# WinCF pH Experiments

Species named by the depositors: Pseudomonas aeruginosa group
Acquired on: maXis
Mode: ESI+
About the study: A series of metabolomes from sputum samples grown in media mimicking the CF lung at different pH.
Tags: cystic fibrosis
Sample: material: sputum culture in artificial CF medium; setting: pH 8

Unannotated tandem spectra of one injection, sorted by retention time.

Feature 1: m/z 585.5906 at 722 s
(585.5940, 100) | (308.3237, 62) | (311.3221, 43) | (298.3405, 35) |
(582.6359, 30) | (325.3537, 28) | (307.3638, 20) | (313.3309, 18) |
(299.3355, 16) | (307.3412, 15) | (583.6533, 15) | (401.0896, 13) |
(123.1274, 13) | (282.3038, 13) | (522.6489, 13) | (158.9825, 13) |
(415.3998, 13) | (583.4908, 13) | (286.3398, 12) | (307.3509, 12) |
(508.6005, 12) | (122.0819, 12)

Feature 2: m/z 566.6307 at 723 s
(264.3043, 100) | (265.3091, 30) | (282.3155, 29) | (282.3523, 15) |
(308.3364, 10) | (283.3213, 7) | (307.3474, 7) | (236.2703, 6) |
(252.3008, 6) | (310.3847, 5) | (325.3683, 4) | (284.3355, 4) |
(169.1755, 4) | (266.3167, 4) | (107.0967, 4) | (253.3074, 4) |
(254.3137, 4) | (309.3403, 4) | (564.6711, 3) | (193.1383, 3) |
(292.3386, 3)

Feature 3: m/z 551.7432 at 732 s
(508.6861, 100) | (492.6867, 58) | (509.6906, 51) | (534.7119, 21) |
(492.7466, 19) | (465.6546, 18) | (163.0395, 16) | (200.2527, 15) |
(221.1418, 15) | (417.4332, 15) | (365.3984, 14) | (548.6266, 14) |
(165.1788, 14) | (509.7671, 14) | (549.7510, 13) | (495.6969, 13) |
(211.2390, 13) | (299.2945, 13) | (305.2980, 13) | (490.7740, 13) |
(548.4870, 13) | (506.7011, 12)

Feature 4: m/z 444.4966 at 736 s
(444.4995, 100) | (289.1035, 9) | (123.0937, 8) | (346.2184, 8) |
(301.2268, 7) | (205.1744, 7) | (376.3986, 7) | (221.0541, 6) |
(402.2310, 6) | (181.1366, 6) | (193.0498, 6) | (189.0712, 6) |
(313.1839, 5) | (124.0948, 5) | (429.4518, 5) | (347.3697, 4) |
(390.4027, 4) | (185.1449, 4) | (325.1623, 4) | (428.7806, 3)

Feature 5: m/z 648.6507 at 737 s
(264.2770, 100) | (265.2756, 36) | (645.5695, 31) | (252.2720, 25) |
(282.2887, 25) | (648.6519, 17) | (585.4927, 15) | (283.2971, 14) |
(109.1046, 14) | (587.5573, 14) | (591.5204, 14) | (646.5623, 12) |
(138.1118, 11) | (84.9271, 11) | (139.1041, 11) | (328.3295, 11) |
(143.0888, 10) | (148.9934, 10) | (55.0223, 10) | (139.1528, 10) |
(101.0734, 10) | (181.1175, 10)

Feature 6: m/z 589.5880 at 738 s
(308.3055, 100) | (325.3309, 41) | (309.3117, 26) | (326.3435, 17) |
(307.3201, 15) | (310.3182, 14) | (586.6142, 12) | (282.3258, 8) |
(587.5645, 8) | (246.0851, 8) | (569.5617, 7) | (589.5932, 7) |
(459.3533, 7) | (174.8198, 7) | (140.1488, 7) | (280.2800, 7) |
(198.1644, 7) | (307.2760, 7) | (257.2412, 7) | (299.3106, 7) |
(224.8158, 6) | (560.4850, 6)

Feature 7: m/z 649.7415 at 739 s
(264.3144, 100) | (647.6533, 36) | (252.3075, 14) | (283.3240, 13) |
(265.3102, 12) | (646.7395, 9) | (390.4309, 9) | (282.3242, 9) |
(268.3384, 7) | (143.1153, 7) | (262.2898, 6) | (591.5864, 6) |
(368.4156, 6) | (646.6674, 6) | (630.7164, 6) | (284.3454, 5) |
(149.1500, 5) | (266.3329, 5) | (587.6365, 5) | (140.1322, 5) |
(565.6543, 5) | (634.7166, 5)

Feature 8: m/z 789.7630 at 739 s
(184.1053, 100) | (522.6878, 35) | (510.6503, 30) | (786.7663, 26) |
(789.7594, 25) | (787.7602, 22) | (523.6949, 22) | (279.1391, 19) |
(279.2037, 18) | (482.3578, 18) | (787.9287, 18) | (114.9620, 17) |
(448.8071, 16) | (494.6547, 16) | (786.9291, 16) | (139.1033, 16) |
(359.3376, 16) | (540.6701, 15) | (195.0965, 15) | (235.0522, 14) |
(494.7530, 14) | (590.6567, 14)

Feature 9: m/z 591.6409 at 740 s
(308.3705, 100) | (325.4017, 98) | (591.6443, 43) | (309.3715, 43) |
(326.4003, 42) | (124.1192, 30) | (589.5558, 25) | (589.7177, 25) |
(589.7578, 24) | (262.3216, 21) | (339.4135, 21) | (482.6801, 21) |
(109.1320, 20) | (306.3510, 20) | (257.3247, 20) | (305.6743, 20) |
(538.7192, 19) | (256.3243, 19) | (421.3531, 19) | (496.6692, 18) |
(282.1855, 18) | (253.8382, 17)

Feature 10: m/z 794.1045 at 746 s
(508.7108, 100) | (509.7118, 35) | (494.7272, 35) | (710.6191, 22) |
(522.8250, 21) | (510.7254, 20) | (709.5807, 18) | (709.6317, 16) |
(273.2266, 15) | (152.0250, 15) | (176.1299, 15) | (747.7248, 15) |
(711.6122, 14) | (97.1348, 14) | (260.2464, 14) | (547.6577, 14) |
(289.2891, 14) | (124.1325, 13) | (144.1580, 13) | (466.6754, 13) |
(495.7285, 13) | (285.3529, 13)

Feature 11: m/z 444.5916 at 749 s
(361.4187, 100) | (142.1406, 87) | (395.4714, 83) | (225.2592, 82) |
(364.3196, 82) | (442.4365, 80) | (431.8539, 79) | (159.9320, 68) |
(259.2063, 64) | (166.1471, 62) | (317.3456, 62) | (331.3154, 62) |
(193.0717, 61) | (167.1391, 59) | (405.8695, 57) | (325.1886, 51) |
(405.3610, 51) | (150.1186, 50) | (315.2066, 50) | (338.2631, 50) |
(415.9727, 50) | (264.7150, 46)

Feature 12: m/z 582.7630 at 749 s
(582.7612, 100) | (492.6914, 62) | (523.7620, 51) | (522.7535, 43) |
(333.3667, 36) | (329.2884, 32) | (464.6624, 29) | (493.5410, 29) |
(520.7324, 29) | (521.8035, 29) | (526.7562, 29) | (577.8372, 29) |
(186.8872, 28) | (321.3389, 28) | (579.9131, 28) | (107.1149, 28) |
(580.7515, 28) | (228.2709, 27) | (579.5353, 27) | (537.7216, 26) |
(494.7050, 26) | (377.0616, 25)

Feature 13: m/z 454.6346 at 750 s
(273.1366, 100) | (109.1003, 99) | (109.1335, 96) | (430.1947, 94) |
(149.1178, 91) | (182.0040, 90) | (212.1488, 87) | (296.0008, 86) |
(437.3038, 84) | (261.8962, 77) | (302.2517, 73) | (212.2241, 71) |
(253.0538, 70) | (301.2295, 70) | (417.9620, 70) | (201.9796, 69) |
(179.0497, 67) | (253.2056, 67) | (417.4785, 67)

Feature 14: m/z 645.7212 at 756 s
(264.3212, 100) | (282.3317, 34) | (265.3237, 26) | (643.6409, 26) |
(252.3159, 20) | (643.6877, 19) | (336.3882, 12) | (110.0962, 11) |
(283.3352, 11) | (111.1143, 11) | (183.0943, 10) | (587.6538, 10) |
(251.0329, 10) | (293.7750, 10) | (339.3627, 10) | (349.4099, 10) |
(189.1256, 10) | (222.0081, 9) | (136.1037, 9) | (121.0085, 9) |
(364.4300, 8) | (291.2488, 8)

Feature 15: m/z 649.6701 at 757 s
(264.2807, 100) | (282.2929, 34) | (647.6010, 23) | (265.2866, 21) |
(253.2779, 11) | (647.6605, 11) | (538.6135, 10) | (634.6896, 10) |
(612.6280, 9) | (368.4002, 9) | (646.6450, 9) | (647.4672, 9) |
(587.5439, 9) | (125.0836, 8) | (268.2882, 8) | (283.3018, 8) |
(361.2547, 8) | (588.5603, 7) | (616.6530, 7) | (135.1237, 7) |
(177.1674, 7) | (587.5762, 7)

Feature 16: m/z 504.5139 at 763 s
(504.5175, 100) | (502.4766, 20) | (502.5277, 14) | (191.1716, 12) |
(263.2025, 12) | (496.9268, 12) | (501.4034, 12) | (149.1361, 11) |
(433.2414, 11) | (431.7656, 10) | (459.4052, 10) | (355.3392, 10) |
(476.6703, 10) | (477.4431, 10) | (270.3025, 9) | (492.9468, 9) |
(502.2138, 9) | (332.0200, 9) | (394.7445, 8) | (290.2800, 8) |
(366.3799, 8) | (459.3583, 8)

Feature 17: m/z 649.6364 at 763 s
(264.2672, 100) | (265.2701, 22) | (647.5570, 21) | (282.2763, 20) |
(262.2523, 18) | (537.5814, 16) | (646.6115, 16) | (536.5673, 13) |
(616.6190, 11) | (114.0960, 11) | (647.6252, 10) | (630.6257, 10) |
(97.1068, 9) | (263.2513, 9) | (205.1888, 9) | (612.6815, 9) |
(265.1733, 8) | (268.9610, 8) | (127.1482, 8) | (147.0775, 8) |
(252.2986, 8) | (349.3395, 8)

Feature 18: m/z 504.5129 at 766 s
(504.5159, 100) | (284.3522, 15) | (305.2445, 13) | (256.2910, 12) |
(502.3347, 12) | (383.2622, 12) | (242.2736, 12) | (263.1577, 12) |
(476.5408, 12) | (107.0572, 11) | (291.2362, 11) | (324.3182, 11) |
(498.8613, 11) | (96.8584, 11) | (269.2874, 11) | (411.2847, 10) |
(109.0988, 10) | (345.3575, 10) | (109.0822, 10) | (502.5976, 10) |
(227.1328, 10) | (258.9537, 9)

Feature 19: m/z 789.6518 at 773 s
(184.0749, 100) | (494.5638, 65) | (510.5691, 37) | (787.6025, 30) |
(522.5908, 20) | (605.5511, 20) | (536.6049, 19) | (124.1100, 17) |
(121.0991, 17) | (311.2920, 16) | (135.1077, 15) | (495.5703, 15) |
(252.8810, 15) | (219.0964, 15) | (728.6546, 14) | (185.0760, 14) |
(501.3122, 14) | (674.6248, 14) | (166.0940, 14) | (675.6178, 14) |
(786.6064, 13) | (205.1983, 13)

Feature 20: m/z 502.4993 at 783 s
(502.4934, 100) | (137.1161, 88) | (499.5547, 78) | (416.2110, 72) |
(461.2500, 72) | (65.9720, 70) | (201.1666, 70) | (124.0923, 57) |
(459.2643, 57) | (500.4817, 55) | (193.0074, 52) | (361.1614, 52) |
(456.3663, 52) | (500.5500, 51) | (237.1027, 50) | (261.2115, 50) |
(377.1823, 50) | (130.0975, 49) | (236.1671, 49) | (385.1495, 48) |
(461.4250, 48) | (171.0946, 46)

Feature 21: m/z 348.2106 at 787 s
(230.1376, 100) | (148.0847, 38) | (231.1403, 19) | (248.1534, 16) |
(207.1476, 14) | (207.1216, 9) | (166.0945, 9) | (107.0581, 9) |
(242.0990, 8) | (165.1081, 8) | (97.8693, 7) | (206.1382, 7) |
(49.9145, 7) | (165.0544, 7) | (290.1586, 7) | (149.0850, 7) |
(266.1330, 7) | (177.0899, 7) | (233.1187, 7) | (332.6509, 7) |
(232.7546, 6) | (124.9422, 6)

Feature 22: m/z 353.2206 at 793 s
(230.1378, 100) | (148.0865, 44) | (264.2701, 38) | (184.0722, 26) |
(124.0966, 23) | (149.0912, 23) | (254.1576, 21) | (195.0279, 21) |
(231.1325, 19) | (265.2669, 19) | (191.1334, 15) | (124.0826, 15) |
(182.9270, 14) | (172.1043, 13) | (107.0881, 13) | (256.0861, 13) |
(164.9236, 12) | (172.0811, 12) | (266.2755, 12) | (140.9287, 12) |
(297.1550, 12) | (264.1681, 12)

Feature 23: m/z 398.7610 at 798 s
(337.2039, 100) | (339.2184, 25) | (319.2006, 24) | (371.2573, 20) |
(338.2034, 18) | (331.2181, 17) | (319.2507, 13) | (214.9231, 13) |
(357.2288, 12) | (184.0746, 11) | (370.2517, 10) | (321.2062, 9) |
(340.2232, 9) | (295.1919, 9) | (355.2124, 8) | (198.9639, 8) |
(159.0415, 8) | (327.9215, 8) | (287.2296, 8) | (256.1427, 8) |
(322.8479, 8) | (360.7136, 8)

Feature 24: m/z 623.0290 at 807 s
(623.0270, 100) | (542.9109, 51) | (540.0211, 42) | (466.9516, 40) |
(415.7995, 35) | (558.2181, 35) | (187.1556, 34) | (267.9027, 33) |
(446.3388, 32) | (477.9951, 32) | (576.2548, 31) | (214.9199, 30) |
(413.9815, 30) | (525.0937, 30) | (232.9845, 30) | (328.9883, 29) |
(414.9771, 28) | (201.0500, 27) | (448.8368, 27) | (558.0026, 27) |
(176.0352, 27) | (250.9239, 26)
